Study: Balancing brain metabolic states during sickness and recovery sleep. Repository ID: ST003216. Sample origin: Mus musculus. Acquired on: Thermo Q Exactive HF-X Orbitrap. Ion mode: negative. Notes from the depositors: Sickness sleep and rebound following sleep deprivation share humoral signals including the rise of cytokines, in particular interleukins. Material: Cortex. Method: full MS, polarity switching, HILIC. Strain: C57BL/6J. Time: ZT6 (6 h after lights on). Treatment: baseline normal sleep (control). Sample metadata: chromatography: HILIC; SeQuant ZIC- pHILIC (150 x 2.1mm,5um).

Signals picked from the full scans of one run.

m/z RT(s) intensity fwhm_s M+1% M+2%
107.044 296 3.1e5 6 - -
103.015 298 4.0e6 7 - -
135.031 298 3.1e6 6 - -
84.009 298 1.3e6 35 4 -
119.035 298 4.0e5 46 - -
129.092 299 2.4e6 8 - -
154.087 299 5.3e5 152 - -
174.099 300 1.9e6 7 - -
112.986 300 8.8e5 78 - -
315.003 300 3.1e5 31 - -
164.072 302 1.9e6 6 - -
174.041 302 9.3e5 8 - -
96.977 302 3.9e5 8 - -
83.025 303 1.1e6 8 - -
109.041 303 1.1e6 8 6 -
91.030 303 5.8e5 7 - -
92.025 303 5.6e5 18 - -
111.056 303 3.2e5 7 - -
82.041 304 4.3e5 6 - -
110.036 304 3.2e5 7 - -
107.036 305 2.5e6 5 - -
132.057 305 1.4e6 5 - -
163.062 305 9.0e5 5 - -
121.052 305 8.7e5 5 - -
134.036 305 6.8e5 5 - -
145.052 305 6.7e5 6 - -
148.052 305 6.3e5 7 - -
133.052 305 5.9e5 7 - -
136.051 305 5.0e5 7 - -
175.062 305 4.1e5 6 - -
122.036 305 4.1e5 7 - -
159.068 305 3.9e5 6 - -
120.057 305 3.9e5 7 - -
150.067 305 3.9e5 7 - -
177.078 305 3.6e5 6 - -
118.041 305 3.4e5 6 - -
147.067 305 3.4e5 6 - -
157.052 305 3.3e5 7 - -
131.036 305 3.3e5 6 - -
130.041 305 2.9e5 7 - -
108.020 305 2.9e5 6 - -
129.092 308 2.4e6 7 - -
346.119 308 3.5e5 17 - -
255.233 309 3.3e6 43 - -
173.095 309 8.8e5 6 - -
193.072 309 7.9e5 9 - -
76.970 309 5.6e5 29 - -
322.114 309 2.9e5 44 - -
173.095 312 1.0e6 12 - -
138.020 313 3.4e6 6 - -
143.108 313 3.2e6 18 - -
135.945 313 8.7e5 8 - -
170.997 313 6.1e5 93 - -
75.009 315 9.8e5 36 - -
76.970 315 5.7e5 12 - -
82.041 315 4.2e5 7 - -
156.075 315 3.3e5 17 - -
328.045 316 4.9e5 41 - -
101.061 317 4.4e6 18 - -
87.045 317 3.7e6 40 - -
171.139 317 1.6e6 93 - -
146.046 317 1.0e6 45 - -
217.083 317 9.9e5 40 - -
169.098 317 7.4e5 34 - -
189.040 317 5.3e5 37 - -
138.020 319 3.4e6 18 - -
107.036 321 2.5e6 5 - -
132.057 321 1.5e6 5 - -
121.052 321 9.1e5 5 - -
145.052 321 7.8e5 5 - -
163.062 321 7.8e5 6 - -
148.052 321 5.7e5 6 - -
133.052 321 5.6e5 5 - -
131.036 321 5.5e5 6 - -
134.036 321 5.5e5 6 - -
120.057 321 5.3e5 5 - -
157.052 321 4.4e5 6 - -
118.041 321 4.3e5 5 - -
122.036 321 3.9e5 6 - -
147.068 321 3.6e5 5 - -
159.068 321 3.5e5 8 - -
175.062 321 3.4e5 9 - -
177.078 321 3.4e5 6 - -
150.067 321 3.2e5 6 - -
130.041 321 3.1e5 5 - -
85.029 322 1.1e6 69 - -
187.072 322 9.4e5 11 - -
84.009 324 1.4e6 41 - -
157.123 327 4.2e6 23 - -
235.082 327 9.4e5 37 - -
129.019 328 3.4e6 23 - -
187.072 328 1.3e6 6 10 -
115.040 328 9.2e5 18 - -
107.036 332 2.7e6 5 - -
132.057 332 1.9e6 5 - -
109.041 332 1.7e6 7 - -
121.052 332 1.3e6 5 - -
163.062 332 1.1e6 5 - -
145.052 332 9.5e5 5 - -
148.052 332 9.2e5 5 - -
133.052 332 7.7e5 5 - -
134.036 332 6.7e5 5 - -
124.052 332 6.5e5 5 - -
91.030 332 6.4e5 7 - -
120.057 332 6.1e5 6 - -
136.052 332 6.1e5 6 - -
131.036 332 6.0e5 5 - -
118.041 332 5.9e5 5 - -
122.036 332 5.8e5 6 - -
157.052 332 5.8e5 3 - -
147.068 332 4.9e5 5 - -
150.067 332 4.9e5 6 - -
177.078 332 4.7e5 5 - -
175.062 332 4.5e5 5 - -
82.041 332 4.5e5 8 - -
159.068 332 4.4e5 5 - -
130.041 332 3.9e5 6 - -
149.047 332 3.6e5 5 - -
162.067 332 3.6e5 5 - -
189.078 332 3.2e5 5 - -
186.079 332 3.2e5 6 - -
105.046 332 3.2e5 7 - -
121.041 332 2.9e5 5 - -
108.020 332 2.8e5 6 - -
146.072 332 2.8e5 5 - -
138.067 332 2.7e5 7 - -
110.036 332 2.7e5 7 - -
93.001 334 6.9e5 37 - -
129.092 335 2.4e6 6 - -
187.072 335 1.3e6 7 - -
94.990 335 3.1e5 16 - -
157.123 336 4.1e6 16 - -
138.020 336 3.3e6 6 - -
143.108 336 3.1e6 6 - -
73.029 336 2.0e6 11 - -
135.945 336 7.3e5 5 - -
76.970 336 5.9e5 15 - -
147.030 336 3.3e5 51 - -
121.029 337 4.0e6 14 - -
93.035 337 3.7e6 7 - -
75.009 337 8.2e5 19 - -
95.980 337 7.0e5 62 - -
107.036 338 3.5e5 7 - -
135.945 340 6.8e5 6 - -
102.056 341 6.6e5 31 - -
151.040 341 6.5e5 35 - -
76.970 341 5.8e5 5 - -
143.108 342 3.1e6 10 - -
93.035 344 3.7e6 8 - -
377.142 344 2.8e5 61 - -
187.072 345 1.2e6 11 - -
174.957 345 3.8e5 24 - -
130.087 346 9.2e5 8 - -
80.917 346 6.3e5 7 - -
101.061 347 4.3e6 22 - -
138.020 347 3.4e6 5 - -
137.104 347 1.4e6 7 - -
87.045 351 3.4e6 8 - -
73.029 351 2.1e6 23 - -
174.041 351 7.8e5 6 - -
147.030 351 4.1e5 15 - -
121.029 352 4.1e6 18 - -
93.035 352 3.7e6 5 - -
143.108 352 3.3e6 15 - -
89.024 352 1.9e6 53 - -
199.038 352 9.6e5 7 - -
151.040 352 7.1e5 9 - -
102.056 355 6.8e5 5 - -
96.970 357 1.3e6 91 - -
107.036 357 1.2e6 5 - -
132.057 357 6.4e5 5 - -
121.052 357 5.9e5 5 - -
123.022 357 4.4e5 20 - -
148.052 357 3.7e5 5 - -
145.052 357 2.8e5 5 - -
80.917 359 1.7e6 25 - -
142.917 359 4.8e5 25 - -
129.019 360 3.8e6 31 - -
93.035 360 3.7e6 11 - -
138.020 360 3.6e6 15 - -
129.092 360 2.4e6 23 - -
78.919 360 1.5e6 17 - -
169.098 360 1.0e6 62 - -
115.040 360 9.8e5 33 - -
93.001 360 7.0e5 61 - -
140.919 360 4.9e5 24 - -
136.101 360 4.4e5 12 - -
75.009 360 4.3e5 75 - -
116.072 360 3.0e5 24 - -
157.123 361 4.1e6 23 - -
95.980 361 7.6e5 24 - -
168.050 361 5.9e5 195 - -
270.102 361 2.8e5 18 - -
107.036 362 1.7e6 5 - -
132.057 362 7.8e5 5 - -
121.052 362 6.0e5 7 - -
148.052 362 3.9e5 5 - -
133.052 362 3.5e5 6 - -
178.072 362 3.3e5 18 - -
122.036 362 3.0e5 6 - -
136.051 362 2.8e5 5 - -
134.036 362 2.8e5 5 - -
102.056 364 7.1e5 40 - -
94.990 364 3.4e5 18 - -
128.035 366 3.2e6 19 - -
174.041 366 8.4e5 67 - -
174.957 366 5.2e5 18 - -
270.946 367 1.1e6 28 7 99
76.970 367 7.4e5 28 - -
121.029 368 4.0e6 8 - -
267.073 368 1.7e6 3 - -
123.022 368 7.5e5 67 - -
101.024 368 6.8e5 22 - -
93.035 372 3.8e6 26 - -
199.170 372 8.9e5 111 - -
117.019 375 5.4e5 12 - -
121.029 376 4.0e6 11 - -
143.108 376 3.1e6 9 - -
95.980 377 9.1e5 12 - -
268.071 377 3.1e5 12 - -
135.031 378 1.9e6 9 - -
478.161 379 8.2e5 14 16 -
138.020 380 3.7e6 23 - -
87.045 380 3.5e6 36 - -
129.092 380 2.4e6 16 - -
84.009 380 1.4e6 27 - -
449.024 380 4.4e5 14 - -
254.015 380 3.9e5 23 - -
101.061 381 4.4e6 15 - -
157.123 381 4.1e6 18 - -
151.026 381 3.5e6 16 6 -
143.108 381 3.2e6 6 - -
173.009 381 9.1e5 15 - -
154.057 381 8.4e5 5 - -
94.990 385 2.9e5 8 - -
143.108 386 2.9e6 7 - -
219.175 386 2.8e6 7 - -
107.036 386 3.9e5 9 - -
121.029 388 3.9e6 7 - -
154.057 388 3.5e6 7 - -
170.997 388 1.6e6 12 - -
173.009 388 1.2e6 6 - -
95.980 388 1.0e6 17 - -
172.958 388 8.3e5 37 - -
96.977 388 6.5e5 85 - -
87.009 388 6.4e5 32 - -
391.065 388 2.8e5 31 - -
163.061 389 1.2e6 12 6 -
123.902 389 3.6e5 23 - -
85.029 390 7.8e5 11 - -
96.970 392 3.7e6 7 - -
148.044 392 1.5e6 14 6 5
154.057 393 4.2e6 8 - -
135.045 393 2.9e5 113 - -
128.035 394 2.8e6 8 - -
219.175 394 2.6e6 8 - -
84.009 394 1.2e6 8 - -
208.986 394 1.1e6 6 - -
129.092 395 2.3e6 9 - -
121.029 396 4.0e6 8 - -
93.034 396 3.5e6 8 - -
226.996 396 3.4e6 8 - -
98.967 396 3.2e6 6 - -
87.045 396 3.1e6 9 - -
143.108 396 2.9e6 8 - -
170.997 396 1.8e6 8 4 5
208.934 396 1.5e6 7 - -
106.041 396 1.3e6 6 - -
390.134 396 6.9e5 7 18 -
157.123 398 3.9e6 35 - -
129.092 398 2.4e6 16 - -
73.029 398 1.9e6 17 - -
87.009 398 7.2e5 12 - -
226.012 398 3.0e5 9 - -
121.029 400 4.1e6 5 - -
138.020 400 3.6e6 5 - -
196.065 400 1.3e6 9 - -
222.098 400 3.7e5 12 - -
102.056 401 6.7e5 9 - -
129.019 402 4.5e6 6 - -
173.009 402 1.1e6 6 - -
372.971 403 7.6e5 49 11 9
258.075 403 3.8e5 14 - -
105.019 404 4.7e5 49 - -
174.957 405 1.2e6 40 - -
121.029 406 4.3e6 14 - -
138.020 406 3.3e6 30 - -
73.029 406 1.7e6 5 - -
152.996 406 6.0e5 43 - -
89.024 409 1.5e6 12 - -
92.928 409 8.6e5 9 - -
102.056 409 7.3e5 46 - -
143.108 410 2.7e6 6 - -
171.139 410 1.3e6 14 - -
76.970 410 7.3e5 11 - -
173.057 410 7.0e5 10 - -
293.997 410 2.7e5 44 - -
115.076 411 4.2e6 12 - -
147.030 411 1.7e6 35 - -
173.009 411 1.6e6 9 - -
87.009 411 9.5e5 10 - -
85.029 411 8.3e5 16 - -
117.019 411 6.9e5 95 - -
189.004 411 6.3e5 47 - -
203.083 412 1.3e6 12 11 -
242.078 412 5.6e5 10 - -
278.055 412 3.4e5 11 - -
196.065 413 2.7e6 15 - -
187.097 413 8.0e5 7 - -
96.977 413 7.1e5 17 - -
107.036 413 5.5e5 5 - -
197.808 413 4.4e5 5 - -
173.009 414 1.5e6 7 - -
101.061 415 3.6e6 14 - -
73.029 415 1.6e6 8 - -
96.971 415 1.5e6 5 - -
187.097 416 2.8e6 6 10 -
243.062 416 2.1e6 9 9 -
87.009 416 1.0e6 6 - -
93.045 416 4.7e5 7 - -
143.108 418 2.7e6 27 - -
256.059 418 1.4e6 15 10 28
294.993 418 1.1e6 36 7 -
93.001 418 5.8e5 35 - -
197.808 418 4.5e5 5 - -
195.811 418 2.9e5 10 - -
135.030 419 4.4e6 5 - -
91.022 419 4.0e6 29 - -
210.932 419 2.7e6 16 - -
129.092 419 2.0e6 7 - -
330.919 419 1.4e6 35 26 -
135.945 419 5.7e5 122 - -
329.922 419 3.9e5 35 - -
128.035 420 3.1e6 97 - -
89.024 420 1.5e6 15 - -
175.072 420 4.3e5 8 - -
205.083 420 4.0e5 10 - -
216.099 420 2.7e5 9 - -
173.009 421 1.6e6 5 - -
286.912 421 1.3e6 29 - -
209.934 421 7.3e5 36 - -
132.868 421 7.1e5 24 - -
178.054 421 6.1e5 33 - -
288.909 421 5.7e5 32 - -
94.990 421 5.0e5 27 - -
336.898 421 4.5e5 77 - -
94.925 422 1.1e6 6 - -
72.943 422 8.8e5 9 - -
232.925 422 7.5e5 33 - -
314.905 422 5.4e5 39 - -
78.959 422 5.1e5 54 - -
139.016 422 2.7e5 12 - -
156.946 423 4.9e5 32 - -
87.009 424 1.1e6 9 - -
96.978 424 6.6e5 10 - -
269.054 424 5.5e5 11 - -
188.093 424 4.5e5 44 - -
257.925 424 2.9e5 36 - -
98.974 425 4.7e5 12 - -
159.041 425 2.8e5 7 - -
130.957 427 1.5e6 9 - -
132.954 427 5.6e5 32 - -
139.016 427 3.3e5 6 - -
70.946 428 1.6e6 11 - -
317.099 428 6.0e5 8 15 -
98.974 428 4.7e5 9 - -
192.051 428 2.9e5 8 - -
325.881 429 2.1e6 8 8 22
323.883 429 1.7e6 8 7 -
142.998 429 1.4e6 29 - -
94.925 429 1.1e6 6 - -
169.098 429 9.8e5 53 - -
181.029 429 8.0e5 5 - -
239.004 429 7.2e5 9 - -
94.990 429 5.0e5 9 - -
116.072 430 3.3e6 8 5 -
72.943 430 1.6e6 8 - -
123.022 430 7.1e5 18 - -
122.085 431 3.7e6 11 - -
187.038 431 2.0e6 11 6 33
134.865 431 4.3e5 47 - -
185.022 431 4.0e5 21 - -
151.061 431 3.3e5 10 - -
211.039 431 2.9e5 7 - -
147.030 432 2.2e6 24 - -
129.092 432 1.9e6 6 - -
312.908 432 1.3e6 38 25 -
252.066 432 1.2e6 9 6 -
181.029 432 1.1e6 6 - -
255.035 432 7.2e5 10 - -
132.030 432 3.8e5 12 - -
134.866 432 2.9e5 36 - -
211.931 432 2.8e5 34 - -
173.009 433 3.1e6 16 6 -
87.009 433 1.2e6 12 - -
242.080 433 3.8e5 7 - -
73.029 435 1.4e6 5 - -
332.916 435 6.3e5 37 - -
196.065 436 3.7e6 29 - -
157.123 436 2.9e6 6 - -
